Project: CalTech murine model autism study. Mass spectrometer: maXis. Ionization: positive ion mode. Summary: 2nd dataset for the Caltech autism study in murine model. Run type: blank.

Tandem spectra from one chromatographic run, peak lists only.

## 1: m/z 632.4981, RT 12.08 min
-----
(77.891,8),
(87.043,7),
(164.070,7),
(164.110,5),
(202.122,13),
(203.135,7),
(233.907,5),
(308.158,6),
(324.150,7),
(334.143,6),
(336.167,5),
(338.173,9),
(348.256,7),
(349.181,10),
(350.176,6),
(351.182,6),
(353.196,6),
(355.212,5),
(366.207,12),
(367.213,5),
(588.429,4),
(615.477,5),
(616.474,45),
(617.476,13),
(618.475,12),
(630.320,5),
(630.447,5),
(632.503,100)
-----

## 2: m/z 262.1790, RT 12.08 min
-----
(159.106,71),
(215.071,46),
(217.159,96),
(222.861,100)
-----

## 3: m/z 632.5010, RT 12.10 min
-----
(87.047,4),
(95.081,4),
(149.132,4),
(151.073,8),
(166.124,6),
(202.096,5),
(202.123,16),
(203.124,5),
(232.094,4),
(233.177,3),
(260.121,4),
(284.255,4),
(310.142,4),
(323.157,7),
(324.157,4),
(328.238,5),
(348.253,5),
(349.167,5),
(350.173,8),
(353.204,7),
(356.078,5),
(366.207,7),
(421.112,4),
(616.403,5),
(616.475,46),
(617.477,29),
(618.484,6),
(632.502,100)
-----

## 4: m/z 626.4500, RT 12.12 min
-----
(156.077,10),
(164.071,12),
(175.102,16),
(179.141,7),
(202.117,12),
(203.124,7),
(204.100,39),
(217.104,8),
(232.132,73),
(233.136,17),
(248.166,7),
(248.989,7),
(249.070,7),
(306.140,9),
(329.185,7),
(339.181,7),
(350.186,19),
(519.345,8),
(589.340,8),
(609.432,7),
(610.321,7),
(610.425,60),
(611.416,11),
(612.430,11),
(616.462,27),
(616.617,11),
(623.015,12),
(626.453,100)
-----

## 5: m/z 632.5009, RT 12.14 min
-----
(164.071,7),
(175.098,4),
(200.122,3),
(202.123,10),
(205.117,4),
(207.019,4),
(280.091,3),
(298.087,4),
(307.140,4),
(321.174,5),
(322.141,5),
(336.159,6),
(337.169,3),
(338.179,7),
(348.245,4),
(349.181,7),
(350.179,6),
(351.180,9),
(366.211,5),
(409.279,3),
(475.314,3),
(524.688,4),
(604.985,4),
(615.986,3),
(616.469,41),
(617.476,24),
(629.321,4),
(632.502,100)
-----

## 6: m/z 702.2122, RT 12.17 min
-----
(184.074,36),
(186.078,23),
(223.063,38),
(224.066,37),
(225.043,81),
(283.024,15),
(285.008,57),
(286.009,26),
(297.080,19),
(298.085,21),
(299.060,83),
(355.072,99),
(357.072,41),
(359.031,61),
(360.027,28),
(371.101,100),
(371.235,16),
(372.096,32),
(373.092,33),
(429.090,34),
(430.083,17),
(445.116,34),
(446.123,19),
(563.505,16),
(698.451,34),
(698.933,30),
(699.447,27),
(702.220,25)
-----

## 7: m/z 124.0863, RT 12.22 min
-----
(116.969,4),
(124.086,100)
-----

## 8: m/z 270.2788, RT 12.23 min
-----
(126.969,7),
(140.063,4),
(154.079,7),
(158.121,8),
(187.004,6),
(197.087,7),
(226.116,9),
(228.881,7),
(246.004,8),
(246.115,7),
(270.282,100)
-----

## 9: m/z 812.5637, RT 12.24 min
-----
(127.021,9),
(184.073,97),
(211.201,11),
(233.174,13),
(264.271,17),
(266.282,9),
(326.301,18),
(342.789,10),
(398.835,8),
(447.221,21),
(483.370,8),
(507.279,20),
(534.262,16),
(534.523,20),
(535.274,62),
(536.271,37),
(547.355,10),
(550.522,57),
(551.525,23),
(552.539,100),
(553.532,36),
(561.479,9),
(650.518,14),
(727.468,16),
(809.008,13),
(810.530,9),
(810.641,16),
(812.563,26)
-----

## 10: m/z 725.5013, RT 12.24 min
-----
(87.045,34),
(184.078,13),
(197.113,12),
(203.126,13),
(204.133,10),
(313.268,13),
(327.076,13),
(341.188,15),
(439.205,11),
(475.287,10),
(496.271,16),
(551.329,27),
(552.325,12),
(607.384,14),
(647.416,11),
(663.454,39),
(664.445,26),
(664.484,14),
(665.460,12),
(685.433,100),
(686.434,57),
(704.459,17),
(704.976,10),
(705.469,10),
(705.976,11),
(722.515,42),
(723.579,23),
(725.500,82)
-----

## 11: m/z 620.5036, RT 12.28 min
-----
(136.084,4),
(188.105,5),
(195.148,4),
(202.120,15),
(203.124,5),
(218.150,4),
(229.960,4),
(232.116,4),
(252.270,8),
(253.189,5),
(264.268,4),
(266.118,4),
(317.010,4),
(324.179,4),
(393.978,5),
(413.995,4),
(453.872,4),
(543.085,5),
(576.436,12),
(604.472,76),
(605.418,4),
(605.475,31),
(606.478,15),
(617.403,7),
(617.469,8),
(617.914,4),
(618.487,8),
(620.504,100)
-----

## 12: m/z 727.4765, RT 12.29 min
-----
(87.044,11),
(184.076,3),
(203.129,6),
(287.183,4),
(327.303,4),
(380.248,3),
(388.300,3),
(393.298,5),
(410.766,3),
(413.253,3),
(468.099,4),
(515.445,4),
(554.396,4),
(583.408,4),
(631.973,4),
(646.405,4),
(665.475,7),
(668.194,4),
(685.438,44),
(686.436,16),
(687.446,11),
(704.478,7),
(705.486,5),
(705.615,4),
(724.999,38),
(725.497,36),
(725.642,5),
(727.470,100)
-----

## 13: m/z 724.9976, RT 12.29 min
-----
(81.029,15),
(87.044,61),
(119.087,17),
(137.057,23),
(184.074,24),
(203.134,15),
(308.297,12),
(313.276,17),
(363.286,13),
(383.139,24),
(439.202,14),
(495.246,20),
(496.278,18),
(537.475,12),
(552.348,26),
(579.487,15),
(607.387,33),
(608.415,16),
(663.461,44),
(664.466,42),
(685.434,100),
(686.435,34),
(687.464,14),
(704.458,17),
(708.648,14),
(721.449,16),
(721.574,24),
(722.521,14)
-----

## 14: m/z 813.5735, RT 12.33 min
-----
(117.095,5),
(184.072,60),
(185.075,9),
(233.176,7),
(308.296,6),
(326.309,5),
(337.275,6),
(340.322,5),
(507.284,6),
(508.289,4),
(534.266,11),
(534.518,12),
(535.226,5),
(535.271,56),
(536.273,15),
(550.522,33),
(551.522,7),
(552.533,100),
(553.531,22),
(635.457,5),
(650.507,6),
(768.520,4),
(810.527,8),
(810.605,14),
(811.221,5),
(811.260,9),
(811.390,7),
(813.565,61)
-----

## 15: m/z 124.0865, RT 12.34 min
-----
(123.964,14),
(124.087,100)
-----

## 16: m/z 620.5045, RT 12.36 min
-----
(188.106,8),
(202.122,9),
(217.144,8),
(242.077,3),
(451.284,3),
(576.440,9),
(604.470,64),
(605.471,30),
(606.477,8),
(607.479,3),
(617.416,3),
(617.462,4),
(618.484,6),
(620.503,100)
-----

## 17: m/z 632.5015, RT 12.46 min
-----
(164.068,3),
(202.124,3),
(310.140,2),
(322.134,2),
(323.145,3),
(338.174,3),
(349.181,4),
(350.175,11),
(351.188,3),
(353.193,2),
(366.208,3),
(616.472,45),
(617.475,22),
(618.471,7),
(619.485,2),
(629.532,2),
(630.492,4),
(632.503,100)
-----

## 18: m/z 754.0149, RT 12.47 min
-----
(81.029,9),
(87.044,72),
(115.075,5),
(117.095,9),
(145.084,6),
(175.130,9),
(184.075,45),
(197.111,8),
(203.133,9),
(229.151,6),
(254.217,7),
(258.295,6),
(287.184,8),
(307.298,13),
(361.272,13),
(362.276,9),
(392.286,7),
(475.289,5),
(652.464,7),
(704.973,6),
(733.495,12),
(734.985,8),
(750.573,6),
(751.543,37),
(752.046,29),
(754.019,100)
-----

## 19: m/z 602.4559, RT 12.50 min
-----
(95.089,3),
(151.076,3),
(173.098,3),
(175.112,4),
(200.117,3),
(204.100,22),
(282.279,3),
(320.125,4),
(322.141,9),
(323.150,7),
(324.120,3),
(348.158,10),
(348.251,5),
(349.148,3),
(366.269,6),
(391.213,4),
(446.273,10),
(460.281,5),
(474.295,8),
(475.301,3),
(502.330,5),
(516.352,5),
(544.382,5),
(559.003,3),
(571.325,3),
(572.412,4),
(600.436,6),
(602.458,100)
-----

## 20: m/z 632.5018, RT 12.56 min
-----
(151.076,4),
(164.073,4),
(201.113,4),
(202.121,4),
(223.064,4),
(321.167,4),
(338.175,7),
(348.263,3),
(349.185,5),
(350.177,9),
(351.184,4),
(366.209,8),
(588.438,3),
(589.437,5),
(616.474,71),
(617.476,32),
(618.469,7),
(630.480,5),
(632.503,100)
-----

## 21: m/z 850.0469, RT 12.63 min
-----
(168.067,10),
(175.130,10),
(184.081,7),
(205.160,6),
(233.177,9),
(293.210,6),
(338.239,6),
(419.216,12),
(451.961,6),
(519.902,8),
(543.963,8),
(563.353,6),
(563.962,13),
(600.940,6),
(655.979,7),
(675.991,17),
(773.015,6),
(805.536,7),
(807.652,6),
(808.000,100),
(808.993,18),
(845.706,7),
(846.521,14),
(846.584,8),
(846.648,8),
(847.572,15),
(847.710,7),
(850.040,36)
-----

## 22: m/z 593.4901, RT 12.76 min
-----
(87.048,11),
(123.110,9),
(124.010,8),
(165.111,7),
(173.100,9),
(202.174,8),
(215.156,9),
(265.252,12),
(282.281,10),
(310.308,20),
(311.289,8),
(312.315,8),
(313.187,7),
(334.233,10),
(335.253,9),
(340.202,11),
(348.253,8),
(352.242,11),
(503.121,8),
(556.511,7),
(559.227,8),
(573.539,14),
(575.539,17),
(590.453,8),
(590.499,8),
(591.312,11),
(591.456,15),
(593.484,100)
-----

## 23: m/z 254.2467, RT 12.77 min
-----
(80.945,9),
(111.117,14),
(135.119,9),
(161.967,16),
(169.994,12),
(171.110,14),
(177.092,12),
(219.168,15),
(236.241,10),
(252.135,5),
(254.250,100)
-----

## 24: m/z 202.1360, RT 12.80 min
-----
(97.067,8),
(114.961,10),
(115.966,10),
(119.966,9),
(120.057,100),
(122.050,8),
(155.977,8),
(158.930,4),
(161.089,8),
(161.980,11),
(165.967,7),
(179.973,5),
(186.017,6),
(202.135,37)
-----

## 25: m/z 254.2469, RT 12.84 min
-----
(87.043,10),
(97.100,10),
(115.968,7),
(133.974,9),
(188.163,9),
(196.074,6),
(254.249,100)
-----

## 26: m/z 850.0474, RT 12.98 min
-----
(87.045,25),
(115.076,8),
(165.094,9),
(195.797,8),
(233.178,9),
(269.041,13),
(282.276,8),
(350.232,13),
(360.227,8),
(363.296,13),
(390.254,9),
(425.253,10),
(462.977,8),
(481.219,9),
(517.034,10),
(535.885,8),
(563.373,11),
(614.389,8),
(685.643,10),
(764.773,8),
(781.613,11),
(808.007,100),
(809.012,33),
(846.559,16),
(847.240,15),
(847.579,8),
(847.641,11),
(850.054,26)
-----

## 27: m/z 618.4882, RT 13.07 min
-----
(116.075,4),
(166.131,4),
(168.052,4),
(171.114,4),
(188.111,5),
(202.133,4),
(203.118,5),
(217.152,4),
(282.112,4),
(292.137,5),
(331.947,5),
(335.178,5),
(336.166,5),
(337.164,4),
(352.195,9),
(353.189,5),
(527.485,6),
(540.000,5),
(575.433,6),
(602.464,20),
(603.449,7),
(603.482,7),
(604.463,5),
(615.503,11),
(615.574,5),
(616.470,16),
(616.561,5),
(618.489,100)
-----

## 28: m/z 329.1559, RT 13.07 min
-----
(118.968,12),
(127.111,12),
(164.082,12),
(177.022,11),
(194.868,10),
(197.153,11),
(217.883,12),
(222.871,10),
(234.975,7),
(235.896,16),
(240.873,10),
(247.880,12),
(251.005,9),
(263.885,14),
(265.897,8),
(270.276,16),
(274.153,17),
(275.838,8),
(283.852,10),
(284.815,6),
(286.915,10),
(287.193,14),
(289.153,11),
(327.111,10),
(327.168,25),
(327.216,25),
(327.374,13),
(329.157,100)
-----

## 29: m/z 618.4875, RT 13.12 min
-----
(125.094,3),
(174.095,5),
(202.123,11),
(241.148,3),
(252.053,2),
(292.133,4),
(296.114,3),
(324.159,3),
(336.157,3),
(337.159,2),
(340.191,2),
(352.192,8),
(392.038,3),
(416.371,2),
(417.358,2),
(523.498,2),
(558.434,4),
(573.355,3),
(573.520,2),
(574.425,3),
(602.455,26),
(603.462,12),
(604.468,7),
(605.466,3),
(615.505,4),
(615.544,5),
(616.477,5),
(618.490,100)
-----

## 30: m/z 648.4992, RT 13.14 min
-----
(135.077,5),
(137.093,5),
(174.091,10),
(218.916,5),
(248.129,24),
(294.111,10),
(308.128,7),
(325.201,5),
(351.181,11),
(352.194,7),
(365.202,5),
(376.190,10),
(432.254,6),
(544.392,5),
(552.554,6),
(572.457,5),
(573.408,6),
(630.488,100),
(631.487,32),
(632.463,9),
(632.505,12),
(633.488,7),
(645.337,5),
(645.422,6),
(645.515,5),
(646.412,14),
(646.522,28),
(648.498,59)
-----
